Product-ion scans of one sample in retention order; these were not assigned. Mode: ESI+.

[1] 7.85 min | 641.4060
Ion m/z | norm. int.
135.0075 | 53
146.9916 | 38
164.9129 | 36
251.1267 | 158
256.1349 | 36
300.9845 | 75
301.1393 | 999
302.1478 | 106
360.2381 | 36
363.2490 | 878
364.2220 | 76
364.2624 | 108
583.3429 | 52
583.3773 | 36
584.3173 | 40
584.3725 | 74

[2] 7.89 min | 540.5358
Ion m/z | norm. int.
134.9919 | 37
135.0034 | 64
148.0058 | 81
184.0755 | 43
200.9528 | 194
255.2194 | 44
256.2591 | 999
257.2659 | 169
274.2746 | 74
283.1923 | 51
283.2647 | 221
284.2946 | 239
285.2676 | 41
285.2965 | 165
302.3047 | 73
311.2962 | 662
312.2936 | 178
413.2590 | 45
484.2433 | 92
502.2670 | 47
520.2778 | 40
540.5289 | 587

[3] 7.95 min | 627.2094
Ion m/z | norm. int.
104.1097 | 26
146.9849 | 73
148.0089 | 23
184.0616 | 24
200.9572 | 23
216.9236 | 40
226.9485 | 18
301.0558 | 29
301.1400 | 999
302.1440 | 172
303.1098 | 34
303.1342 | 27
319.1362 | 18
349.0573 | 126
350.0572 | 44
525.3217 | 18
560.2526 | 37
562.2675 | 24
569.3682 | 85
570.2994 | 29
570.3663 | 36
624.0406 | 44

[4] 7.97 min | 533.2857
Ion m/z | norm. int.
131.0779 | 29
145.0661 | 29
148.0182 | 23
159.0835 | 54
160.0813 | 22
163.0591 | 22
169.0327 | 22
173.0838 | 31
177.0918 | 107
189.0221 | 21
197.1315 | 26
215.1140 | 18
215.1432 | 75
233.1580 | 51
245.0794 | 150
246.0777 | 30
329.2140 | 48
330.2179 | 26
477.2250 | 115
478.2304 | 29
531.2914 | 35
533.2833 | 999

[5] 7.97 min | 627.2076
Ion m/z | norm. int.
104.1102 | 30
226.9480 | 22
245.0770 | 34
301.0643 | 35
301.1406 | 999
302.1391 | 129
303.1476 | 20
319.1548 | 27
349.0519 | 165
350.0556 | 38
423.3490 | 24
560.2740 | 25
561.2375 | 22
561.2841 | 32
569.2716 | 27
569.3137 | 36
569.3545 | 126
570.3145 | 24
570.3729 | 25
623.9359 | 16
624.0292 | 33
625.0278 | 36

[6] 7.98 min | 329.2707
Ion m/z | norm. int.
152.0645 | 95
153.0731 | 141
171.0844 | 47
179.0678 | 44
184.0724 | 670
184.2104 | 47
185.0844 | 71
215.0197 | 57
227.0942 | 54
228.1027 | 56
229.0963 | 136
230.1010 | 51
232.9845 | 73
233.0386 | 506
234.0341 | 125
251.0090 | 90
251.0446 | 245
252.0655 | 49
264.2681 | 532
265.2759 | 75
266.2618 | 48
327.0732 | 999

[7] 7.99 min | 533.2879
Ion m/z | norm. int.
131.0504 | 24
131.0855 | 32
145.0669 | 23
145.1027 | 43
159.0799 | 39
160.0864 | 50
163.0848 | 22
171.0087 | 35
177.0931 | 37
184.0740 | 27
187.1288 | 23
215.1445 | 32
225.0353 | 23
233.1604 | 27
245.0788 | 135
246.0846 | 55
264.2741 | 28
329.2057 | 44
329.2346 | 66
477.2131 | 75
531.2811 | 42
533.2847 | 999

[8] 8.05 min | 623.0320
Ion m/z | norm. int.
184.0736 | 425
289.9384 | 81
301.1382 | 319
331.9529 | 147
351.9570 | 124
393.9646 | 277
413.9765 | 169
415.9685 | 200
416.9563 | 73
455.9908 | 232
457.9860 | 104
475.9866 | 171
477.9244 | 74
477.9833 | 399
478.9694 | 76
539.9363 | 122
540.0075 | 999
541.0107 | 104
558.0122 | 375
620.0972 | 133
621.0810 | 113
623.0336 | 988

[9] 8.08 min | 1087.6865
Ion m/z | norm. int.
140.0597 | 24
158.9700 | 25
184.0720 | 42
200.9536 | 23
204.1016 | 28
226.9531 | 72
270.9769 | 28
301.1308 | 38
334.1524 | 28
352.9097 | 35
377.0289 | 24
396.8920 | 33
411.9528 | 26
456.8554 | 23
556.8728 | 24
638.4568 | 51
639.4557 | 30
697.5201 | 31
724.5435 | 29
1087.6927 | 999

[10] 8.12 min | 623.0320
Ion m/z | norm. int.
104.1102 | 71
184.0758 | 179
290.9336 | 100
301.1380 | 361
331.9550 | 126
349.0544 | 71
351.9599 | 140
373.9688 | 71
393.9745 | 276
413.9250 | 94
413.9788 | 165
415.9724 | 168
455.9869 | 327
475.9895 | 254
477.9839 | 428
540.0075 | 999
541.0007 | 88
558.0184 | 321
559.0235 | 66
620.0948 | 178
621.1002 | 281
623.0295 | 964

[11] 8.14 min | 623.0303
Ion m/z | norm. int.
184.0731 | 276
226.9521 | 108
287.9550 | 106
289.9490 | 73
301.1425 | 238
311.9506 | 95
331.9479 | 91
349.9582 | 67
351.9614 | 73
353.9615 | 114
393.9661 | 269
413.9699 | 202
415.9687 | 224
455.9919 | 183
457.9752 | 82
475.9940 | 348
477.9876 | 410
540.0043 | 926
541.0135 | 159
558.0167 | 314
621.0992 | 78
623.0264 | 999

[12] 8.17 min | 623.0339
Ion m/z | norm. int.
125.9940 | 89
184.0722 | 212
226.9487 | 105
274.9319 | 77
289.9409 | 133
301.1400 | 257
331.9502 | 93
351.9648 | 154
352.9416 | 80
393.9755 | 187
411.9884 | 79
413.9818 | 166
415.9699 | 159
455.9854 | 219
475.9973 | 274
477.9891 | 370
539.8672 | 76
539.9178 | 107
540.0059 | 999
540.9964 | 143
558.0176 | 365
623.0336 | 906

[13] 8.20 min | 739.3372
Ion m/z | norm. int.
171.0071 | 37
184.0742 | 12
189.0146 | 49
200.9536 | 22
216.9256 | 15
226.9597 | 14
301.1382 | 167
302.1457 | 55
349.0556 | 115
349.2698 | 12
350.0570 | 13
367.0527 | 12
413.0994 | 11
413.1306 | 22
413.2637 | 999
414.2674 | 245
415.2653 | 35
454.2996 | 15

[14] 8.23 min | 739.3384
Ion m/z | norm. int.
184.0545 | 37
184.0756 | 73
188.0667 | 35
189.0217 | 77
189.0679 | 38
190.0255 | 54
200.9540 | 78
216.9065 | 48
226.9544 | 118
246.0733 | 34
257.2822 | 36
301.1436 | 212
311.3321 | 40
312.9734 | 34
349.0535 | 43
413.2647 | 999
414.2361 | 151
414.2687 | 340
415.2654 | 53
454.2955 | 72
461.2565 | 41
463.3696 | 47

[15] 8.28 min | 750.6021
Ion m/z | norm. int.
158.9641 | 12
164.0011 | 14
170.9992 | 10
184.0817 | 12
189.0164 | 47
226.9538 | 28
270.9621 | 11
287.1166 | 10
301.1417 | 155
302.1504 | 19
315.1755 | 11
341.2074 | 11
360.2867 | 13
360.3236 | 33
413.1186 | 17
413.2645 | 999
414.1525 | 25
414.2686 | 268
415.2063 | 11
415.2783 | 58
431.2766 | 12
454.2668 | 13

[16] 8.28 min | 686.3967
Ion m/z | norm. int.
124.9998 | 45
146.9836 | 50
158.9628 | 52
184.0262 | 63
184.0735 | 999
185.0775 | 44
200.9520 | 95
216.8818 | 44
226.9596 | 86
250.1828 | 44
270.9635 | 42
301.1491 | 40
349.0620 | 790
350.0600 | 230
351.0412 | 37
351.3152 | 49
360.3262 | 140
390.0303 | 39
413.2666 | 126
557.3719 | 47
683.4182 | 37
684.3124 | 39

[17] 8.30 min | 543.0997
Ion m/z | norm. int.
102.0730 | 54
102.0963 | 57
135.0026 | 109
135.9960 | 53
147.9935 | 48
158.9601 | 54
159.1100 | 47
200.9537 | 653
226.9468 | 60
229.1630 | 48
256.2264 | 67
256.2697 | 163
257.2729 | 67
277.1893 | 61
282.2702 | 56
283.2582 | 62
284.2961 | 69
294.8484 | 61
300.2768 | 55
301.1475 | 55
540.5444 | 71
543.0998 | 999

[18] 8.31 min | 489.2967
Ion m/z | norm. int.
147.0123 | 45
182.9042 | 49
203.8632 | 44
226.9587 | 71
227.1144 | 83
264.2305 | 54
300.9529 | 45
331.3294 | 44
489.2930 | 999

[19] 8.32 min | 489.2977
Ion m/z | norm. int.
201.9623 | 47
216.9074 | 61
226.9485 | 83
227.1024 | 55
251.1455 | 48
264.2669 | 59
433.2299 | 114
489.2930 | 999

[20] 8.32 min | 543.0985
Ion m/z | norm. int.
135.0034 | 11
158.9655 | 9
171.0179 | 9
175.0348 | 9
184.8942 | 10
200.9305 | 37
200.9538 | 82
201.9604 | 11
226.8785 | 16
227.0409 | 10
229.0330 | 9
252.8595 | 9
256.2625 | 22
270.9854 | 17
284.2996 | 13
299.0541 | 9
300.2931 | 9
302.0665 | 18
311.2865 | 41
413.2534 | 9
540.5405 | 11
543.0992 | 999

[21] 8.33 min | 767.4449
Ion m/z | norm. int.
104.1100 | 40
146.9855 | 23
158.9678 | 27
184.0767 | 126
226.9393 | 45
270.9852 | 20
301.1308 | 44
427.2787 | 27
489.1533 | 28
489.2941 | 999
490.1864 | 29
490.2496 | 64
490.2980 | 332
491.2467 | 27
491.3095 | 70
514.4557 | 27
515.4728 | 39
571.3593 | 54
572.3813 | 33
630.4279 | 42
638.4146 | 24
638.4637 | 46

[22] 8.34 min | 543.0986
Ion m/z | norm. int.
135.0032 | 10
147.1192 | 8
200.9517 | 100
223.0700 | 13
226.8677 | 12
226.9492 | 11
227.0438 | 13
256.2676 | 39
264.2537 | 7
267.1057 | 7
283.2381 | 8
283.2630 | 7
284.2712 | 17
299.0494 | 11
311.2855 | 19
311.3138 | 12
312.3018 | 15
336.9250 | 8
439.2953 | 8
522.2653 | 11
540.5167 | 15
543.0980 | 999

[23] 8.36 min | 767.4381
Ion m/z | norm. int.
104.1123 | 50
146.9779 | 46
184.0752 | 194
184.8831 | 32
216.9414 | 38
226.9529 | 177
301.1434 | 36
362.9171 | 38
427.2827 | 65
489.1599 | 36
489.2943 | 999
490.2973 | 454
491.2981 | 57
514.4540 | 32
560.2686 | 58
571.3083 | 55
571.3527 | 67
571.3776 | 82
630.4500 | 92
631.4262 | 50
638.4480 | 61
711.5233 | 32

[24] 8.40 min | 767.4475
Ion m/z | norm. int.
104.1050 | 62
146.9804 | 95
158.9603 | 59
184.0610 | 56
184.0795 | 86
184.8916 | 52
200.9481 | 60
226.9526 | 140
301.1343 | 47
425.4020 | 60
428.3143 | 49
430.8505 | 45
441.2996 | 51
489.2945 | 999
490.2982 | 294
491.2798 | 56
529.4773 | 59
571.3637 | 165
572.3682 | 57
630.4461 | 127
638.4536 | 52
697.5317 | 67

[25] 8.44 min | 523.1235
Ion m/z | norm. int.
184.0748 | 210
184.8869 | 114
186.0905 | 46
223.0695 | 85
224.0463 | 55
225.0102 | 55
225.0388 | 223
226.0532 | 65
227.0276 | 69
245.0706 | 78
252.8696 | 69
283.3459 | 46
299.0620 | 231
300.0667 | 59
301.0574 | 61
301.1468 | 79
320.8652 | 50
341.3031 | 79
405.2389 | 48
523.1275 | 999

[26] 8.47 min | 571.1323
Ion m/z | norm. int.
147.1181 | 20
184.8890 | 43
200.9529 | 17
226.9529 | 27
245.0813 | 20
252.8757 | 32
284.2836 | 20
284.3025 | 23
299.0843 | 23
311.2931 | 33
506.1127 | 15
515.2925 | 16
543.0974 | 185
543.9879 | 17
544.1028 | 112
545.0692 | 24
545.1122 | 46
546.0718 | 21
569.3622 | 15
569.5705 | 36
571.1336 | 999

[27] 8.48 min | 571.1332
Ion m/z | norm. int.
132.9673 | 33
158.9697 | 33
184.8827 | 56
216.9190 | 45
226.9485 | 47
244.2365 | 32
252.8786 | 35
283.2658 | 52
284.3013 | 90
311.2814 | 73
312.2826 | 44
323.9444 | 41
359.0383 | 36
543.0168 | 46
543.0930 | 181
544.1025 | 202
545.0981 | 140
546.0848 | 35
547.0897 | 32
568.1445 | 34
568.5802 | 58
571.1334 | 999

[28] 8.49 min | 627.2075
Ion m/z | norm. int.
104.1103 | 82
135.0019 | 44
146.9818 | 80
200.9458 | 71
226.9590 | 43
245.0798 | 39
301.1396 | 999
302.1476 | 225
319.1538 | 36
342.1752 | 38
349.0630 | 135
425.3698 | 34
425.3984 | 75
426.3877 | 42
560.1689 | 49
560.2679 | 150
561.2657 | 37
569.3356 | 41
569.3688 | 43
571.3790 | 486
572.3912 | 39
624.0337 | 46

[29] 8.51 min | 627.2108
Ion m/z | norm. int.
104.1110 | 97
146.9808 | 72
158.9649 | 43
200.9503 | 34
216.9355 | 72
226.9529 | 49
297.2819 | 32
301.0425 | 31
301.1398 | 999
302.1392 | 220
303.1372 | 64
349.0544 | 162
425.3957 | 51
509.1133 | 36
560.1558 | 35
560.1923 | 56
560.2634 | 172
561.2714 | 36
569.3578 | 61
571.3714 | 367
572.3760 | 39
624.0342 | 36

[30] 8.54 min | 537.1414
Ion m/z | norm. int.
135.0032 | 45
148.0035 | 109
174.9271 | 31
184.8885 | 76
200.9543 | 211
256.2628 | 67
285.0013 | 28
299.0418 | 28
311.2953 | 67
377.2395 | 26
395.2532 | 70
413.2635 | 53
484.2137 | 35
484.2783 | 35
502.2637 | 26
534.2805 | 31
535.3629 | 31
537.1420 | 999

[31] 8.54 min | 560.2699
Ion m/z | norm. int.
158.9667 | 853
184.8927 | 845
216.9274 | 845
218.9199 | 761
226.9533 | 684
294.8644 | 538
299.0442 | 523
557.1188 | 661
557.4075 | 592
558.1316 | 638
558.2395 | 999

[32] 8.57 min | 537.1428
Ion m/z | norm. int.
148.0060 | 80
158.9701 | 42
200.9527 | 184
208.0003 | 34
284.2929 | 35
301.1429 | 68
311.3017 | 50
336.9022 | 30
336.9282 | 39
338.2462 | 34
360.9782 | 29
395.2268 | 69
413.2646 | 29
414.2633 | 45
485.2478 | 51
502.2639 | 68
537.1429 | 999

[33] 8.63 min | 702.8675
Ion m/z | norm. int.
104.1117 | 81
158.9638 | 192
184.0716 | 999
200.9590 | 80
223.0674 | 107
224.0683 | 103
225.0420 | 81
226.9504 | 988
264.2647 | 309
265.2614 | 73
299.0642 | 92
301.1445 | 223
302.1447 | 78
355.0546 | 151
359.0225 | 73
362.8535 | 96
362.9119 | 230
362.9398 | 178
371.0890 | 129
429.0849 | 98
430.9146 | 136
520.5011 | 148

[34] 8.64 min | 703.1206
Ion m/z | norm. int.
124.9897 | 62
158.9674 | 167
184.0736 | 999
185.0681 | 70
200.9593 | 63
218.9274 | 57
223.0642 | 58
226.9516 | 631
227.9531 | 59
252.8724 | 66
264.2630 | 134
265.2706 | 90
294.8541 | 59
294.9368 | 111
301.1374 | 205
355.0629 | 65
356.0649 | 72
359.0302 | 158
362.8543 | 67
362.9283 | 63
701.1912 | 75
703.1266 | 684

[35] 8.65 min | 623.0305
Ion m/z | norm. int.
226.9501 | 230
247.9265 | 107
250.9132 | 121
289.9362 | 106
301.1418 | 336
331.9489 | 194
332.9436 | 114
351.9602 | 168
352.9413 | 122
393.9680 | 252
413.9759 | 147
415.9739 | 297
455.9846 | 205
457.9868 | 130
475.9969 | 351
477.9880 | 478
478.9889 | 139
540.0040 | 999
541.0167 | 205
558.0103 | 334
621.2514 | 108
623.0330 | 914

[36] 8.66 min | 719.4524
Ion m/z | norm. int.
135.0057 | 116
174.9370 | 89
174.9557 | 165
184.0746 | 549
200.9518 | 231
216.9193 | 158
226.9553 | 89
242.9193 | 74
242.9459 | 252
244.9805 | 206
270.9897 | 69
301.1391 | 905
302.1102 | 90
302.1490 | 215
310.9315 | 331
315.1517 | 74
336.9191 | 116
378.9058 | 267
441.1999 | 114
441.2965 | 999
442.2975 | 348
538.5209 | 74

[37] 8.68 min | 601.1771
Ion m/z | norm. int.
95.0872 | 36
104.1139 | 49
135.0029 | 64
184.8870 | 33
190.9249 | 81
192.9191 | 52
200.9528 | 370
225.0441 | 67
226.9555 | 73
227.0300 | 47
244.9774 | 41
245.0868 | 34
299.0607 | 51
300.0615 | 54
301.0533 | 34
313.3046 | 48
365.1476 | 34
465.2495 | 34
543.3937 | 61
544.3958 | 75
599.1214 | 48
601.1783 | 999

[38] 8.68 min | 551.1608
Ion m/z | norm. int.
181.0815 | 33
223.0698 | 72
242.8519 | 31
299.0634 | 32
326.0337 | 29
361.0073 | 31
447.3606 | 33
491.3683 | 31
549.4124 | 39
551.1617 | 999

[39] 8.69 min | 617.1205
Ion m/z | norm. int.
104.1089 | 57
146.9796 | 82
158.9671 | 84
218.9200 | 65
225.0437 | 43
301.1420 | 53
302.0399 | 58
312.3345 | 43
540.0175 | 64
555.3359 | 70
560.2777 | 83
615.1173 | 50
617.1181 | 999

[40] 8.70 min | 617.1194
Ion m/z | norm. int.
173.1376 | 19
184.0699 | 26
200.9518 | 41
226.9389 | 35
294.8498 | 19
301.2419 | 20
337.3038 | 19
359.0150 | 20
385.1808 | 23
540.0113 | 25
557.3398 | 23
560.2606 | 53
578.1875 | 20
615.1471 | 31
617.1198 | 999

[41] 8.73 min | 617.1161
Ion m/z | norm. int.
223.0698 | 7
299.0635 | 11
301.0626 | 8
355.0706 | 5
617.1182 | 999

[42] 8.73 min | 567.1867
Ion m/z | norm. int.
97.1048 | 76
158.9663 | 526
184.8888 | 242
190.8987 | 79
218.9095 | 121
226.8846 | 101
226.9512 | 999
283.2672 | 165
284.3018 | 104
285.2964 | 79
289.2062 | 98
296.8629 | 78
296.9630 | 84
300.2545 | 75
300.2831 | 88
312.3282 | 146
563.5739 | 75

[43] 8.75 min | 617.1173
Ion m/z | norm. int.
223.0676 | 8
224.0612 | 9
225.0424 | 11
226.0440 | 6
227.0430 | 7
299.0625 | 15
300.0592 | 11
301.0599 | 14
355.0661 | 6
357.0635 | 11
617.1165 | 999

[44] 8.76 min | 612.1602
Ion m/z | norm. int.
167.0586 | 71
184.0752 | 144
200.9552 | 184
207.0349 | 67
223.0633 | 778
224.0651 | 131
225.0443 | 563
226.0444 | 129
227.0380 | 75
245.0794 | 236
281.0497 | 136
285.0100 | 125
286.0075 | 75
297.0832 | 78
299.0586 | 999
300.0603 | 251
301.0574 | 197
303.0123 | 74
355.0688 | 406
356.0603 | 180
357.0697 | 129
609.2020 | 74

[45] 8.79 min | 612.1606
Ion m/z | norm. int.
104.1055 | 143
184.0750 | 444
185.0830 | 92
200.9534 | 490
216.9252 | 90
223.0655 | 748
225.0411 | 373
226.0450 | 167
245.0798 | 322
270.9741 | 107
285.0060 | 191
299.0589 | 999
300.0591 | 270
301.0628 | 183
301.1371 | 103
303.0199 | 94
355.0687 | 421
356.0648 | 126
609.2020 | 189
610.1611 | 109
610.1939 | 103
610.2217 | 108

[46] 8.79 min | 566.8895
Ion m/z | norm. int.
104.1038 | 55
158.9285 | 65
158.9645 | 274
190.9180 | 65
226.9506 | 999
265.1030 | 52
294.8643 | 89
294.9301 | 97
296.9047 | 60
300.2621 | 52
362.9298 | 62
364.8819 | 79
564.1609 | 158
564.4894 | 57
565.0591 | 74
565.1823 | 181

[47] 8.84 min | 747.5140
Ion m/z | norm. int.
135.0041 | 28
189.0181 | 29
200.9545 | 155
216.9225 | 22
226.9503 | 77
270.9807 | 33
301.0594 | 30
301.1403 | 999
302.1447 | 127
303.1475 | 33
313.1804 | 36
314.1883 | 17
329.1731 | 87
330.1824 | 20
336.9211 | 34
404.9191 | 24
468.1114 | 20
469.3238 | 361
470.3240 | 142
470.3630 | 62
471.3493 | 23
554.3793 | 19

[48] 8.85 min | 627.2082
Ion m/z | norm. int.
146.9873 | 33
158.9630 | 89
175.0203 | 30
184.8732 | 38
200.9488 | 57
226.9551 | 173
301.0712 | 30
301.1410 | 999
302.0769 | 43
302.1436 | 146
303.1459 | 65
319.1138 | 32
349.0602 | 126
555.3725 | 35
558.2416 | 38
560.2665 | 126
561.2562 | 38
567.3452 | 36
571.3712 | 111
624.0353 | 63
625.0737 | 32
625.1371 | 40

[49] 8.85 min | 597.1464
Ion m/z | norm. int.
158.9655 | 9
184.0765 | 14
190.9219 | 16
200.9493 | 28
225.0449 | 10
226.0433 | 11
226.9549 | 20
281.0542 | 7
283.2491 | 11
283.2685 | 10
285.0121 | 6
299.0593 | 13
311.2904 | 13
312.3297 | 17
313.3316 | 7
326.8928 | 7
355.0682 | 12
357.0582 | 6
543.0983 | 9
595.1039 | 6
595.4055 | 6
597.1470 | 999

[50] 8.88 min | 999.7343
Ion m/z | norm. int.
158.9666 | 22
200.9585 | 18
226.9566 | 39
263.1932 | 62
313.1804 | 819
314.1786 | 145
315.1721 | 28
316.1759 | 22
336.9244 | 29
352.9094 | 17
362.9073 | 18
420.8723 | 17
430.9172 | 21
456.8353 | 18
469.3195 | 22
546.8795 | 17
553.1598 | 19
553.3876 | 999
554.3956 | 282
555.3799 | 69
556.3838 | 30
996.6016 | 31

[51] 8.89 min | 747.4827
Ion m/z | norm. int.
135.0040 | 64
158.9665 | 80
200.9521 | 280
226.9477 | 172
270.9696 | 40
301.1413 | 865
302.0865 | 63
302.1108 | 47
302.1425 | 147
313.1374 | 41
313.1731 | 106
329.1710 | 195
330.1567 | 56
336.9163 | 73
408.9164 | 45
411.3104 | 50
469.2225 | 53
469.3292 | 999
470.3211 | 269
471.3278 | 101
553.3901 | 48
745.2091 | 41

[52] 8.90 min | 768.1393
Ion m/z | norm. int.
158.9653 | 98
184.0744 | 86
200.9566 | 75
216.9295 | 33
218.9167 | 67
226.9511 | 342
232.8883 | 35
294.9476 | 54
301.1358 | 33
310.9254 | 33
326.8949 | 34
362.8725 | 82
362.9201 | 57
430.9190 | 46
489.3943 | 36
560.2735 | 35
569.3757 | 33
571.3782 | 32
627.5315 | 42
630.4344 | 37
638.4453 | 33
768.1379 | 999

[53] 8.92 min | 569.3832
Ion m/z | norm. int.
151.1243 | 25
158.9654 | 183
184.8872 | 31
200.9464 | 76
226.8670 | 29
226.9533 | 228
231.0587 | 30
246.1052 | 27
252.8748 | 33
283.2713 | 35
284.2864 | 71
312.2936 | 30
312.3152 | 46
329.1638 | 29
361.2183 | 29
401.1247 | 28
401.1895 | 83
469.1107 | 28
566.1692 | 49
567.1761 | 46
569.3806 | 999

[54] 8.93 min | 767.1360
Ion m/z | norm. int.
158.9637 | 90
184.0730 | 67
200.9441 | 98
218.9241 | 110
226.9528 | 568
228.9596 | 55
268.9483 | 47
270.9745 | 61
294.9419 | 47
355.0634 | 62
362.9218 | 64
425.8875 | 47
437.1909 | 58
560.2145 | 53
560.2739 | 69
571.3782 | 78
627.5372 | 72
630.4405 | 57
764.1842 | 52
765.1854 | 62
765.4810 | 57
767.1317 | 999

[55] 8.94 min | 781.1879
Ion m/z | norm. int.
357.0638 | 7
781.1878 | 999

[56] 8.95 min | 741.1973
Ion m/z | norm. int.
149.0485 | 76
167.0572 | 725
168.0552 | 75
200.9520 | 528
225.0452 | 282
226.9527 | 135
239.0973 | 406
240.0938 | 81
245.0711 | 64
281.0480 | 101
285.0132 | 206
299.0602 | 999
300.0611 | 229
301.0594 | 212
336.9279 | 154
344.9713 | 152
355.0646 | 115
359.0281 | 536
360.0237 | 192
361.0277 | 112
415.0387 | 155
429.0812 | 73

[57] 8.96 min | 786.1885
Ion m/z | norm. int.
104.1179 | 11
174.9547 | 16
184.0791 | 30
200.9492 | 25
216.9181 | 15
226.9462 | 22
242.9413 | 29
244.9811 | 12
310.9210 | 27
378.8565 | 11
378.9147 | 41
448.9421 | 10
514.8167 | 14
782.0355 | 25
782.1888 | 497
782.9025 | 21
783.0510 | 54
783.1883 | 999
783.9984 | 16
784.1840 | 775
786.1889 | 145

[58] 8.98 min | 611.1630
Ion m/z | norm. int.
184.0730 | 21
200.9539 | 46
270.9783 | 5
611.1621 | 999

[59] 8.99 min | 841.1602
Ion m/z | norm. int.
140.0567 | 33
158.9645 | 141
200.9526 | 197
226.8779 | 54
226.9524 | 807
243.9378 | 31
270.9849 | 35
294.9413 | 64
298.0289 | 39
310.9136 | 46
336.9321 | 85
362.9243 | 225
396.8651 | 34
404.8993 | 53
430.9024 | 143
436.8608 | 40
781.1584 | 31
781.2122 | 47
783.2004 | 31
838.2185 | 59
839.2126 | 41
841.1559 | 999

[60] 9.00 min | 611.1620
Ion m/z | norm. int.
104.1036 | 10
124.9872 | 7
135.0023 | 13
158.9712 | 26
176.0628 | 7
184.0782 | 66
200.9525 | 214
216.9129 | 9
223.0641 | 11
226.9531 | 28
270.9757 | 25
299.0583 | 14
311.2988 | 7
336.9115 | 12
543.1017 | 26
544.0551 | 11
544.1004 | 12
590.4446 | 8
608.3631 | 8
609.1501 | 9
609.1901 | 14
611.1594 | 999

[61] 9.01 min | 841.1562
Ion m/z | norm. int.
135.0075 | 37
158.9688 | 136
174.9465 | 46
184.0782 | 61
200.9525 | 141
216.9258 | 45
226.9135 | 54
226.9511 | 880
294.9352 | 122
301.1374 | 60
336.9264 | 117
359.0281 | 36
362.8869 | 98
362.9281 | 263
430.9223 | 152
514.8896 | 59
560.2720 | 38
569.3947 | 41
782.1789 | 45
838.1871 | 58
839.2034 | 50
841.1550 | 999

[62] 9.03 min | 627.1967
Ion m/z | norm. int.
104.1100 | 25
158.9665 | 44
162.0437 | 13
200.9260 | 18
200.9556 | 52
216.9230 | 54
218.9193 | 18
226.9499 | 63
227.0430 | 25
244.9799 | 14
301.1421 | 331
301.1787 | 17
302.1475 | 46
349.0570 | 35
350.0638 | 19
352.8877 | 13
560.2725 | 52
571.3612 | 28
624.0331 | 14
624.1631 | 17
625.1521 | 37
627.1929 | 999

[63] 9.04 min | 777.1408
Ion m/z | norm. int.
135.0013 | 177
158.9608 | 180
174.9488 | 166
184.0767 | 134
200.9252 | 173
200.9543 | 999
201.9565 | 117
216.9343 | 121
226.9520 | 360
232.9186 | 142
244.9823 | 112
257.0782 | 129
299.0549 | 142
301.1396 | 289
310.9257 | 157
336.9254 | 255
355.0668 | 119
371.1034 | 194
378.9131 | 102
404.8292 | 98
449.3785 | 103
638.5410 | 98

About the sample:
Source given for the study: animalia
Mass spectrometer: maXis
Preparation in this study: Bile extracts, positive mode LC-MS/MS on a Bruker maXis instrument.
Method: positive mode LC-MS/MS, maXis
Material: bile
Dataset: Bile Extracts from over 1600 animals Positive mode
